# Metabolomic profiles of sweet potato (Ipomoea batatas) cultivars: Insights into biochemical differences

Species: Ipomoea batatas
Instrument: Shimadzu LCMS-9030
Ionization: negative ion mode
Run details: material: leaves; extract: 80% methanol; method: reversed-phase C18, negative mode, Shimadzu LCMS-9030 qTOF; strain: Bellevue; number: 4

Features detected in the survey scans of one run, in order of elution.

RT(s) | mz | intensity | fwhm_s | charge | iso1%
431 | 587.3442 | 1.1e3 | 12 | - | -
431 | 831.5052 | 8.3e2 | 5 | - | -
432 | 375.1856 | 2.0e3 | 6 | - | -
432 | 637.2343 | 1.3e3 | 1 | - | -
432 | 275.1687 | 1.3e3 | 11 | - | -
432 | 581.1435 | 8.6e2 | 1 | - | -
433 | 579.2208 | 1.1e3 | 1 | - | -
433 | 579.4526 | 3.2e3 | 1 | - | -
433 | 580.4677 | 1.2e3 | 2 | - | -
433 | 596.4141 | 1.8e3 | 9 | - | -
433 | 271.2283 | 1.2e3 | 4 | - | -
434 | 580.1390 | 1.7e3 | 2 | - | -
434 | 749.2208 | 8.3e2 | 3 | - | -
434 | 581.4144 | 1.6e3 | 2 | - | -
434 | 579.7772 | 1.4e3 | 1 | - | -
434 | 581.1122 | 1.3e3 | 5 | - | -
434 | 869.3759 | 1.2e3 | 11 | - | -
434 | 719.2032 | 1.1e3 | 5 | - | -
434 | 596.8662 | 8.9e2 | 6 | - | -
434 | 637.2433 | 1.6e3 | 7 | - | -
434 | 596.9163 | 9.0e2 | 2 | - | -
434 | 580.3952 | 1.5e3 | 10 | 2 | 69
434 | 699.2459 | 9.5e2 | 4 | - | -
434 | 596.5590 | 9.5e2 | 2 | - | -
434 | 733.2214 | 9.4e2 | 3 | - | -
435 | 695.2163 | 1.6e3 | 4 | 1 | 52
435 | 279.1655 | 8.2e2 | 3 | - | -
435 | 580.4336 | 3.1e3 | 1 | - | -
435 | 579.9896 | 1.1e3 | 3 | - | -
435 | 596.1452 | 9.6e2 | 2 | - | -
435 | 579.0569 | 8.8e2 | 2 | - | -
435 | 579.6113 | 1.4e3 | 1 | - | -
435 | 579.5510 | 1.3e3 | 2 | - | -
435 | 580.5525 | 1.3e3 | 1 | - | -
435 | 596.4459 | 2.4e3 | 5 | - | -
435 | 596.1875 | 1.4e3 | 3 | - | -
435 | 581.0397 | 1.0e3 | 3 | - | -
435 | 580.0784 | 9.6e2 | 3 | - | -
435 | 596.8336 | 8.9e2 | 7 | - | -
435 | 580.9225 | 8.8e2 | 6 | - | -
435 | 580.4458 | 2.8e3 | 1 | 2 | 59
435 | 715.2597 | 2.4e3 | 11 | - | -
435 | 595.9899 | 1.5e3 | 1 | - | -
435 | 679.2115 | 8.3e2 | 5 | - | -
436 | 653.2520 | 1.2e3 | 4 | - | -
436 | 580.8081 | 1.0e3 | 9 | - | -
436 | 596.5449 | 9.1e2 | 2 | - | -
436 | 580.1146 | 1.4e3 | 3 | - | -
436 | 579.8158 | 1.1e3 | 4 | - | -
436 | 579.1916 | 2.4e3 | 3 | 2 | 40
436 | 579.5382 | 1.4e3 | 2 | - | -
436 | 596.0914 | 1.1e3 | 2 | - | -
436 | 597.4465 | 9.4e2 | 8 | - | -
436 | 805.2063 | 9.2e2 | 2 | 1 | 70
436 | 596.1613 | 8.8e2 | 3 | - | -
436 | 581.0721 | 8.1e2 | 11 | - | -
437 | 595.9273 | 1.1e3 | 2 | - | -
437 | 731.2652 | 1.5e3 | 9 | - | -
437 | 553.3165 | 1.4e3 | 4 | - | -
437 | 583.2887 | 1.3e3 | 12 | - | -
437 | 579.8320 | 1.0e3 | 3 | - | -
437 | 596.9498 | 9.0e2 | 5 | - | -
437 | 596.8958 | 8.7e2 | 4 | - | -
437 | 580.8418 | 1.0e3 | 10 | - | -
437 | 595.8094 | 9.4e2 | 2 | - | -
437 | 613.2682 | 2.0e3 | 4 | 1 | 47
437 | 951.4800 | 1.6e3 | 5 | 1 | 76
437 | 579.2204 | 1.6e3 | 2 | - | -
437 | 581.4077 | 9.8e2 | 4 | - | -
437 | 580.8711 | 9.8e2 | 1 | - | -
437 | 459.2316 | 9.5e2 | 9 | - | -
437 | 398.2304 | 1.1e3 | 9 | - | -
437 | 799.2532 | 8.1e2 | 8 | - | -
438 | 379.1485 | 3.1e3 | 6 | - | -
438 | 580.0864 | 1.4e3 | 2 | - | -
438 | 719.2589 | 1.1e3 | 5 | 1 | 66
438 | 783.2471 | 1.0e3 | 9 | - | -
438 | 100.9331 | 2.8e3 | 10 | - | -
438 | 653.2615 | 1.5e3 | 6 | - | -
438 | 457.3729 | 9.9e2 | 7 | - | -
438 | 696.3721 | 9.6e2 | 5 | - | -
438 | 579.6378 | 9.0e2 | 1 | - | -
438 | 278.2209 | 2.8e3 | 6 | 1 | 17
438 | 515.1208 | 1.5e3 | 30 | - | -
438 | 658.3721 | 1.3e3 | 7 | - | -
438 | 579.6095 | 9.9e2 | 2 | - | -
438 | 427.1443 | 2.5e3 | 7 | - | -
438 | 493.1365 | 1.7e3 | 7 | - | -
438 | 425.2698 | 1.6e3 | 6 | 1 | 38
438 | 375.1490 | 1.6e3 | 5 | - | -
438 | 596.1374 | 1.1e3 | 2 | - | -
438 | 464.1519 | 2.0e3 | 6 | 1 | 43
439 | 659.3660 | 1.5e3 | 6 | - | -
439 | 463.2472 | 1.3e3 | 6 | - | -
439 | 820.6822 | 1.1e3 | 2 | - | -
439 | 725.3565 | 1.0e3 | 6 | - | -
439 | 132.9230 | 9.8e2 | 11 | - | -
439 | 579.7993 | 9.6e2 | 1 | - | -
439 | 397.2272 | 3.3e3 | 9 | - | -
439 | 406.1461 | 1.6e3 | 9 | - | -
439 | 579.9204 | 1.3e3 | 5 | - | -
439 | 423.1483 | 1.1e3 | 6 | - | -
439 | 423.2499 | 1.1e3 | 3 | - | -
439 | 445.1313 | 1.0e3 | 6 | - | -
439 | 580.5845 | 9.7e2 | 2 | - | -
439 | 819.7224 | 9.3e2 | 3 | - | -
439 | 657.3687 | 3.1e3 | 6 | - | -
439 | 580.1492 | 2.4e3 | 2 | - | -
439 | 130.9439 | 2.1e3 | 9 | - | -
439 | 535.3867 | 1.8e3 | 7 | - | -
439 | 561.1243 | 1.0e3 | 6 | - | -
439 | 596.4211 | 1.7e3 | 3 | - | -
439 | 580.5206 | 1.1e3 | 4 | - | -
439 | 580.9781 | 1.1e3 | 4 | - | -
440 | 595.1720 | 1.8e3 | 1 | - | -
440 | 819.6776 | 1.7e3 | 5 | - | -
440 | 112.9852 | 1.6e3 | 7 | - | -
440 | 426.1519 | 1.5e3 | 6 | - | -
440 | 567.3509 | 1.2e3 | 7 | - | -
440 | 580.0101 | 1.2e3 | 2 | - | -
440 | 874.4508 | 1.0e3 | 6 | - | -
440 | 836.5197 | 1.0e3 | 6 | - | -
440 | 533.2898 | 9.6e2 | 7 | - | -
440 | 434.1840 | 8.9e2 | 11 | - | -
440 | 654.3621 | 8.8e2 | 6 | - | -
440 | 265.1476 | 8.6e2 | 7 | - | -
440 | 384.9358 | 8.2e2 | 7 | - | -
440 | 579.5491 | 1.6e3 | 3 | - | -
440 | 820.7233 | 1.1e3 | 3 | - | -
440 | 580.0404 | 1.1e3 | 2 | - | -
440 | 580.7202 | 1.0e3 | 3 | - | -
440 | 580.1979 | 1.5e3 | 3 | - | -
440 | 144.9232 | 1.1e3 | 8 | - | -
440 | 579.9771 | 1.1e3 | 2 | - | -
440 | 428.1469 | 8.2e2 | 6 | - | -
440 | 873.4487 | 1.4e3 | 6 | - | -
440 | 596.4654 | 1.3e3 | 3 | - | -
440 | 579.0916 | 1.3e3 | 9 | - | -
440 | 248.9605 | 1.3e3 | 6 | - | -
440 | 869.5217 | 1.1e3 | 7 | - | -
440 | 117.9280 | 1.1e3 | 9 | - | -
440 | 579.8853 | 9.9e2 | 2 | - | -
440 | 316.9483 | 9.8e2 | 6 | - | -
441 | 441.2539 | 2.2e3 | 6 | 1 | 27
441 | 822.5383 | 1.9e3 | 8 | - | -
441 | 581.4335 | 1.4e3 | 1 | - | -
441 | 579.7958 | 9.2e2 | 2 | - | -
441 | 580.4561 | 1.8e3 | 2 | 1 | 47
441 | 579.5802 | 1.2e3 | 2 | 2 | 78
441 | 581.2007 | 8.3e2 | 2 | 3 | 58
441 | 580.4467 | 2.0e3 | 3 | - | -
441 | 716.2628 | 9.2e2 | 11 | - | -
441 | 820.6832 | 8.9e2 | 2 | - | -
441 | 540.3319 | 8.8e2 | 7 | - | -
441 | 580.4247 | 2.4e3 | 3 | - | -
441 | 580.1857 | 2.0e3 | 2 | - | -
441 | 475.2632 | 1.4e3 | 5 | - | -
441 | 579.6170 | 1.2e3 | 3 | - | -
441 | 977.5361 | 1.2e3 | 4 | 1 | 55
441 | 773.5223 | 8.3e2 | 9 | - | -
441 | 567.2862 | 1.8e3 | 10 | - | -
441 | 579.5375 | 1.3e3 | 2 | 2 | 109
442 | 580.1663 | 1.9e3 | 2 | - | -
442 | 580.8840 | 1.3e3 | 2 | - | -
442 | 967.5033 | 8.2e2 | 2 | - | -
442 | 506.3263 | 2.1e3 | 5 | - | -
442 | 579.4611 | 1.9e3 | 3 | - | -
442 | 581.4137 | 1.0e3 | 5 | - | -
442 | 440.2507 | 8.9e2 | 4 | - | -
442 | 476.3879 | 1.6e3 | 3 | - | -
442 | 820.6994 | 1.2e3 | 3 | - | -
442 | 871.5008 | 9.1e2 | 5 | - | -
442 | 579.1480 | 2.9e3 | 5 | - | -
442 | 580.4338 | 2.0e3 | 3 | - | -
442 | 905.4751 | 1.8e3 | 6 | 1 | 62
442 | 580.9832 | 9.3e2 | 2 | - | -
443 | 501.2245 | 2.3e3 | 3 | - | -
443 | 877.4041 | 1.7e3 | 18 | - | -
443 | 580.4069 | 1.5e3 | 2 | - | -
443 | 476.5121 | 9.1e2 | 2 | - | -
443 | 445.3644 | 2.5e3 | 2 | - | -
443 | 612.2549 | 1.2e3 | 3 | - | -
443 | 445.3363 | 1.1e3 | 1 | - | -
443 | 445.3867 | 3.3e3 | 2 | - | -
443 | 485.2794 | 1.0e3 | 6 | - | -
443 | 580.2019 | 9.8e2 | 3 | - | -
444 | 581.2120 | 3.1e3 | 4 | - | -
444 | 596.2401 | 9.6e2 | 1 | - | -
444 | 579.4123 | 1.8e3 | 4 | - | -
444 | 579.1125 | 8.5e2 | 2 | - | -
444 | 901.4656 | 8.7e2 | 3 | - | -
444 | 477.3890 | 9.5e2 | 2 | - | -
444 | 579.9042 | 9.2e2 | 2 | 2 | 103
445 | 945.5102 | 1.2e3 | 6 | - | -
445 | 727.4152 | 8.2e2 | 4 | - | -
445 | 595.4149 | 1.8e3 | 4 | - | -
445 | 579.5443 | 8.9e2 | 2 | - | -
445 | 595.1733 | 2.0e3 | 2 | - | -
445 | 435.2429 | 1.4e3 | 8 | - | -
445 | 476.5234 | 1.3e3 | 2 | - | -
445 | 447.5420 | 1.2e3 | 2 | - | -
445 | 585.1550 | 1.1e3 | 16 | - | -
445 | 878.4080 | 9.9e2 | 17 | - | -
445 | 953.5670 | 8.1e2 | 6 | - | -
445 | 582.2155 | 8.1e2 | 3 | - | -
445 | 278.1623 | 1.6e3 | 3 | - | -
445 | 580.1339 | 1.5e3 | 4 | - | -
445 | 446.6270 | 2.1e3 | 11 | - | -
445 | 477.4103 | 1.5e3 | 2 | - | -
445 | 479.2887 | 1.4e3 | 4 | - | -
445 | 477.5806 | 8.1e2 | 4 | - | -
446 | 879.4826 | 2.4e3 | 11 | 1 | 53
446 | 944.5056 | 2.3e3 | 6 | - | -
446 | 595.4413 | 2.1e3 | 2 | - | -
446 | 579.1869 | 2.0e3 | 3 | - | -
446 | 599.1710 | 1.7e3 | 9 | 1 | 59
446 | 447.0016 | 1.3e3 | 9 | - | -
446 | 448.0815 | 9.6e2 | 9 | - | -
446 | 446.3937 | 2.5e3 | 16 | 2 | 55
446 | 446.6472 | 2.3e3 | 9 | - | -
446 | 545.2938 | 1.1e3 | 2 | - | -
446 | 448.0138 | 9.4e2 | 10 | 2 | 48
446 | 446.0513 | 1.7e3 | 3 | - | -
446 | 446.4682 | 1.4e3 | 4 | - | -
446 | 579.1264 | 1.3e3 | 2 | - | -
446 | 447.6933 | 1.2e3 | 11 | - | -
446 | 482.1167 | 1.2e3 | 2 | - | -
446 | 981.4512 | 8.2e2 | 14 | - | -
447 | 445.9228 | 2.7e3 | 8 | - | -
447 | 446.1462 | 2.2e3 | 9 | - | -
447 | 481.4904 | 1.4e3 | 4 | - | -
447 | 476.1682 | 1.4e3 | 4 | - | -
447 | 481.3623 | 1.3e3 | 10 | - | -
447 | 578.2069 | 1.0e3 | 8 | - | -
447 | 443.3464 | 8.2e2 | 2 | - | -
447 | 446.4948 | 2.3e3 | 14 | 1 | 45
447 | 445.6041 | 2.0e3 | 8 | - | -
447 | 606.2449 | 1.7e3 | 4 | - | -
447 | 484.2665 | 1.6e3 | 8 | - | -
447 | 477.4233 | 1.3e3 | 3 | - | -
447 | 565.1396 | 1.3e3 | 10 | - | -
447 | 595.4522 | 1.2e3 | 3 | - | -
447 | 586.1625 | 1.1e3 | 9 | - | -
447 | 959.5486 | 9.9e2 | 4 | - | -
447 | 446.6725 | 2.5e3 | 15 | - | -
447 | 446.5720 | 1.9e3 | 15 | 2 | 82
447 | 446.8676 | 1.8e3 | 7 | 3 | 66
447 | 980.5290 | 8.3e2 | 6 | - | -
447 | 446.3741 | 2.8e3 | 10 | - | -
447 | 445.8822 | 2.2e3 | 7 | - | -
447 | 927.5030 | 2.0e3 | 5 | 1 | 47
447 | 446.0020 | 1.5e3 | 11 | - | -
447 | 922.5233 | 1.4e3 | 6 | - | -
447 | 985.5046 | 8.6e2 | 5 | - | -
447 | 447.5804 | 1.9e3 | 5 | - | -
447 | 963.5241 | 1.7e3 | 6 | - | -
447 | 595.1853 | 1.7e3 | 3 | - | -
447 | 544.1631 | 1.3e3 | 6 | - | -
447 | 482.4081 | 1.0e3 | 3 | - | -
447 | 481.4582 | 8.2e2 | 6 | - | -
448 | 950.4890 | 2.2e3 | 7 | 1 | 32
448 | 915.4744 | 2.0e3 | 4 | - | -
448 | 446.9437 | 1.1e3 | 7 | - | -
448 | 447.7227 | 1.0e3 | 6 | - | -
448 | 579.4456 | 9.4e2 | 2 | - | -
448 | 595.4009 | 8.3e2 | 1 | - | -
448 | 448.1154 | 8.2e2 | 12 | - | -
448 | 447.8419 | 8.1e2 | 9 | - | -
448 | 445.6533 | 2.6e3 | 9 | - | -
448 | 448.0464 | 1.0e3 | 14 | - | -
448 | 445.5112 | 3.1e3 | 4 | - | -
448 | 476.4016 | 2.7e3 | 2 | - | -
448 | 482.3817 | 2.0e3 | 7 | - | -
448 | 446.4228 | 1.8e3 | 6 | - | -
448 | 566.1357 | 1.5e3 | 9 | - | -
448 | 476.4292 | 1.5e3 | 2 | - | -
448 | 964.5281 | 9.2e2 | 6 | - | -
448 | 447.7573 | 8.2e2 | 10 | - | -
448 | 561.1591 | 8.2e2 | 8 | - | -
448 | 446.2004 | 3.1e3 | 7 | 2 | 75
448 | 446.7744 | 2.4e3 | 14 | - | -
448 | 446.6001 | 2.3e3 | 15 | 2 | 65
448 | 577.2070 | 2.2e3 | 8 | - | -
448 | 482.3708 | 1.7e3 | 2 | - | -
448 | 958.5461 | 1.7e3 | 7 | - | -
448 | 482.7250 | 9.0e2 | 1 | - | -
448 | 447.9129 | 8.4e2 | 8 | - | -
449 | 446.0697 | 2.4e3 | 6 | - | -
449 | 446.8038 | 2.2e3 | 10 | 1 | 34
449 | 446.9197 | 1.7e3 | 5 | - | -
449 | 447.0357 | 1.6e3 | 10 | - | -
449 | 445.6208 | 1.6e3 | 8 | - | -
449 | 447.6391 | 1.5e3 | 8 | - | -
449 | 555.7201 | 1.0e3 | 1 | - | -
449 | 445.5762 | 3.0e3 | 7 | - | -
449 | 582.1862 | 2.6e3 | 7 | 1 | 36
449 | 446.0224 | 2.4e3 | 9 | 2 | 86
449 | 278.1490 | 2.4e3 | 2 | - | -
449 | 446.7213 | 2.3e3 | 8 | - | -
449 | 543.1682 | 2.2e3 | 9 | - | -
449 | 448.5118 | 8.8e2 | 4 | - | -
449 | 966.5870 | 8.5e2 | 8 | - | -
449 | 446.9716 | 1.2e3 | 11 | - | -
449 | 482.4018 | 1.1e3 | 2 | - | -
449 | 447.4666 | 8.3e2 | 3 | - | -
449 | 482.6747 | 8.3e2 | 7 | - | -
449 | 446.3464 | 2.3e3 | 14 | - | -
449 | 445.9474 | 2.3e3 | 7 | - | -
449 | 595.4116 | 1.3e3 | 1 | - | -
449 | 555.7860 | 1.3e3 | 3 | - | -
449 | 445.1413 | 1.3e3 | 1 | - | -
449 | 445.5549 | 1.1e3 | 5 | - | -
449 | 557.0022 | 1.1e3 | 5 | - | -
449 | 445.0555 | 8.8e2 | 2 | - | -
449 | 446.5471 | 1.8e3 | 9 | - | -
449 | 446.1274 | 1.8e3 | 7 | - | -
449 | 555.6603 | 1.5e3 | 2 | - | -
449 | 556.2008 | 1.4e3 | 3 | 3 | 92
449 | 557.2243 | 1.1e3 | 4 | - | -
449 | 655.2118 | 9.4e2 | 4 | - | -
450 | 447.6101 | 1.3e3 | 14 | - | -
450 | 482.0120 | 1.0e3 | 1 | - | -
450 | 556.0157 | 1.8e3 | 2 | - | -
450 | 556.4942 | 1.5e3 | 2 | - | -
450 | 557.8563 | 9.4e2 | 2 | - | -
450 | 556.7484 | 8.1e2 | 8 | - | -
450 | 555.8017 | 1.6e3 | 1 | - | -
450 | 445.4196 | 1.5e3 | 1 | - | -
450 | 556.1161 | 1.4e3 | 2 | 2 | 56
450 | 555.9665 | 1.2e3 | 2 | - | -
450 | 556.4505 | 2.3e3 | 3 | 1 | 43
450 | 559.2899 | 1.6e3 | 6 | - | -
450 | 556.0543 | 1.3e3 | 4 | - | -
450 | 556.6901 | 9.5e2 | 6 | - | -
451 | 555.9292 | 2.2e3 | 2 | - | -
451 | 446.3220 | 2.0e3 | 9 | - | -
451 | 445.7440 | 1.6e3 | 2 | - | -
451 | 555.6687 | 1.5e3 | 2 | - | -
451 | 476.3854 | 1.4e3 | 7 | - | -
451 | 445.1876 | 1.3e3 | 2 | - | -
451 | 556.8887 | 1.2e3 | 5 | 1 | 54
451 | 446.8375 | 1.9e3 | 9 | - | -
451 | 556.7209 | 9.7e2 | 8 | - | -
451 | 556.2094 | 2.5e3 | 3 | - | -
451 | 572.2937 | 1.6e3 | 7 | - | -
451 | 555.9841 | 1.4e3 | 3 | - | -
451 | 556.9159 | 1.3e3 | 5 | - | -
451 | 556.1623 | 3.4e3 | 4 | 1 | 31
451 | 446.7463 | 2.5e3 | 10 | - | -
451 | 556.0964 | 2.1e3 | 1 | 3 | 145
451 | 557.3910 | 1.5e3 | 1 | - | -
451 | 595.1649 | 1.3e3 | 1 | - | -
451 | 557.0722 | 1.3e3 | 4 | - | -
451 | 557.1381 | 9.7e2 | 4 | - | -
451 | 555.6317 | 9.6e2 | 2 | - | -
451 | 695.2144 | 9.5e2 | 9 | - | -
451 | 555.7750 | 1.5e3 | 2 | - | -
451 | 556.5309 | 1.5e3 | 2 | - | -
451 | 445.5307 | 1.3e3 | 2 | - | -
451 | 555.7129 | 1.1e3 | 1 | - | -
452 | 555.8716 | 1.8e3 | 4 | - | -
452 | 447.5246 | 1.2e3 | 8 | - | -
452 | 557.1906 | 1.0e3 | 4 | - | -
452 | 482.4088 | 8.5e2 | 4 | - | -
452 | 353.2488 | 1.7e3 | 5 | - | -
452 | 557.4185 | 1.6e3 | 5 | - | -
452 | 556.5012 | 1.6e3 | 1 | - | -
452 | 555.9552 | 1.5e3 | 1 | - | -
452 | 556.9711 | 1.2e3 | 5 | - | -
452 | 625.2727 | 8.1e2 | 2 | - | -
452 | 555.5056 | 8.8e2 | 2 | - | -
452 | 445.7616 | 2.6e3 | 3 | - | -
452 | 555.2153 | 1.8e3 | 4 | - | -
452 | 556.2324 | 1.7e3 | 5 | 3 | 85
453 | 555.7281 | 1.4e3 | 3 | - | -
453 | 555.0921 | 1.3e3 | 2 | - | -
453 | 446.4482 | 1.1e3 | 10 | - | -
453 | 556.8364 | 9.2e2 | 6 | - | -
453 | 556.1941 | 2.1e3 | 1 | - | -
453 | 445.1356 | 1.0e3 | 2 | - | -
453 | 555.8001 | 9.6e2 | 2 | - | -
454 | 555.5373 | 1.5e3 | 2 | - | -
454 | 555.4861 | 1.2e3 | 5 | - | -
454 | 635.2528 | 2.9e3 | 6 | 1 | 50
454 | 556.3777 | 1.1e3 | 2 | - | -
454 | 691.2605 | 1.0e3 | 12 | - | -
454 | 278.1582 | 1.3e3 | 1 | - | -
454 | 556.8601 | 1.1e3 | 7 | - | -
454 | 445.5472 | 2.2e3 | 7 | - | -
454 | 624.2768 | 1.9e3 | 16 | - | -
454 | 543.2142 | 2.5e3 | 17 | - | -
454 | 556.4353 | 1.9e3 | 2 | - | -
454 | 556.4062 | 1.6e3 | 2 | - | -
454 | 445.1735 | 1.2e3 | 2 | - | -
454 | 905.4741 | 8.7e2 | 2 | - | -
454 | 555.6312 | 8.4e2 | 2 | - | -
455 | 555.5764 | 8.9e2 | 2 | - | -
455 | 556.1615 | 2.3e3 | 2 | - | -
455 | 445.7099 | 1.8e3 | 2 | - | -
455 | 446.0240 | 1.7e3 | 5 | - | -
